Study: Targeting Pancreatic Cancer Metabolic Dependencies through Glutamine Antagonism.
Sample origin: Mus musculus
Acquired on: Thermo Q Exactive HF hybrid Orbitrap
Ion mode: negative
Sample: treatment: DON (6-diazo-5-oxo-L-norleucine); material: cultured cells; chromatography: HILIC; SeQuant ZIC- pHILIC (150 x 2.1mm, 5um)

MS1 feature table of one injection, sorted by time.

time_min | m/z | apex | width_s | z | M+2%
3.94 | 223.7975 | 2.6e4 | 21 | - | -
3.96 | 121.8987 | 5.0e4 | 21 | - | -
3.96 | 78.0267 | 4.1e4 | 5 | - | -
3.96 | 752.5591 | 3.7e4 | 56 | - | -
3.96 | 78.0152 | 3.1e4 | 8 | - | -
3.96 | 131.0704 | 2.8e4 | 11 | - | -
3.98 | 166.0912 | 6.3e4 | 29 | - | -
3.98 | 91.0363 | 5.7e4 | 42 | - | -
3.98 | 94.9959 | 3.9e4 | 48 | - | -
4.01 | 209.0445 | 3.6e4 | 44 | - | -
4.01 | 78.0142 | 3.3e4 | 12 | - | -
4.06 | 94.9628 | 3.8e4 | 14 | - | -
4.06 | 109.0396 | 3.3e4 | 11 | - | -
4.08 | 128.0161 | 1.2e5 | 27 | - | -
4.10 | 166.0181 | 6.9e4 | 8 | - | -
4.12 | 101.0594 | 8.9e4 | 35 | - | -
4.17 | 354.0512 | 5.3e4 | 26 | - | -
4.21 | 134.8641 | 1.2e5 | 29 | - | -
4.29 | 131.0200 | 7.9e4 | 27 | - | -
4.29 | 93.0176 | 3.1e4 | 24 | - | -
4.34 | 196.8660 | 1.0e5 | 130 | - | -
4.37 | 194.8678 | 1.3e5 | 139 | - | -
4.37 | 121.0151 | 4.8e4 | 15 | - | -
4.42 | 99.9244 | 4.1e4 | 12 | - | -
4.44 | 143.9144 | 5.7e4 | 19 | - | -
4.44 | 162.9019 | 4.6e4 | 13 | - | -
4.44 | 121.8965 | 2.9e4 | 7 | - | -
4.47 | 94.9630 | 3.6e4 | 16 | - | -
4.47 | 215.1029 | 3.0e4 | 45 | - | -
4.47 | 91.0286 | 2.7e4 | 9 | - | -
4.49 | 109.0394 | 7.1e4 | 5 | - | -
4.49 | 166.9816 | 4.0e4 | 23 | - | -
4.49 | 83.0239 | 3.9e4 | 7 | - | -
4.49 | 132.0556 | 2.9e4 | 8 | - | -
4.51 | 91.0055 | 4.0e4 | 15 | - | -
4.56 | 121.0641 | 4.0e4 | 14 | - | -
4.58 | 166.0925 | 6.1e4 | 13 | - | -
4.58 | 91.0368 | 4.3e4 | 13 | - | -
4.58 | 94.9964 | 3.8e4 | 13 | - | -
4.60 | 165.0775 | 3.4e4 | 17 | - | -
4.62 | 121.8957 | 2.6e4 | 25 | - | -
4.66 | 126.9037 | 1.2e5 | 201 | - | -
4.66 | 134.0459 | 3.3e4 | 22 | - | -
4.69 | 166.0138 | 4.9e4 | 8 | - | -
4.71 | 167.9739 | 3.3e4 | 17 | - | -
4.73 | 166.0915 | 6.2e4 | 12 | - | -
4.73 | 94.9959 | 3.8e4 | 14 | - | -
4.78 | 94.9630 | 3.6e4 | 7 | - | -
4.78 | 91.0055 | 3.4e4 | 7 | - | -
4.80 | 176.0378 | 1.8e5 | 28 | - | -
4.80 | 120.9953 | 3.4e4 | 48 | - | -
4.86 | 166.0139 | 5.3e4 | 4 | - | -
4.96 | 92.0242 | 1.8e5 | 5 | - | -
4.96 | 91.0288 | 1.8e5 | 5 | - | -
4.96 | 83.0239 | 1.7e5 | 5 | - | -
4.96 | 121.0506 | 1.7e5 | 11 | - | -
4.96 | 82.0399 | 1.2e5 | 7 | - | -
4.96 | 163.0614 | 9.6e4 | 7 | - | -
4.96 | 81.0446 | 9.0e4 | 5 | - | -
4.96 | 120.0553 | 7.6e4 | 10 | - | -
4.96 | 171.0660 | 5.9e4 | 5 | - | -
4.96 | 157.0498 | 4.6e4 | 8 | - | -
4.96 | 110.0347 | 4.6e4 | 11 | - | -
4.96 | 95.0236 | 4.2e4 | 13 | - | -
4.96 | 147.0662 | 3.8e4 | 5 | - | -
4.96 | 82.0286 | 3.5e4 | 14 | - | -
4.96 | 159.0662 | 3.4e4 | 7 | - | -
4.96 | 175.0608 | 2.6e4 | 9 | - | -
5.07 | 166.0916 | 6.3e4 | 10 | - | -
5.07 | 231.1342 | 2.7e4 | 38 | - | -
5.14 | 94.9625 | 4.2e4 | 15 | - | -
5.14 | 170.0199 | 3.7e4 | 24 | - | -
5.14 | 143.1066 | 2.6e4 | 78 | - | -
5.20 | 168.0656 | 1.3e5 | 16 | - | -
5.20 | 93.0445 | 5.7e4 | 21 | - | -
5.25 | 87.0439 | 5.8e4 | 44 | - | -
5.27 | 166.0155 | 5.2e4 | 10 | - | -
5.29 | 166.0924 | 6.9e4 | 11 | - | -
5.31 | 191.0818 | 7.7e4 | 23 | - | -
5.31 | 94.9965 | 3.8e4 | 11 | - | -
5.34 | 85.0283 | 1.1e5 | 25 | - | -
5.34 | 94.9629 | 4.5e4 | 11 | - | -
5.34 | 91.0054 | 3.6e4 | 11 | - | -
5.37 | 128.0347 | 2.8e4 | 41 | - | -
5.39 | 139.0058 | 7.9e4 | 66 | - | -
5.39 | 127.9831 | 3.1e4 | 21 | - | -
5.43 | 166.0912 | 6.3e4 | 13 | - | -
5.48 | 106.0398 | 1.5e5 | 11 | - | -
5.54 | 94.9959 | 4.7e4 | 23 | - | -
5.57 | 166.0917 | 7.2e4 | 12 | - | -
5.57 | 91.0364 | 3.8e4 | 23 | - | -
5.59 | 139.0057 | 9.4e4 | 20 | - | -
5.59 | 111.0397 | 4.9e4 | 12 | - | -
5.61 | 157.1224 | 4.1e4 | 21 | - | -
5.65 | 173.0446 | 3.2e4 | 59 | - | -
5.70 | 187.1079 | 7.1e4 | 31 | 1 | -
5.70 | 111.0406 | 2.7e4 | 16 | - | -
5.72 | 91.0050 | 3.6e4 | 14 | - | -
5.72 | 117.0585 | 3.4e4 | 19 | - | -
5.74 | 166.0143 | 7.3e4 | 14 | - | -
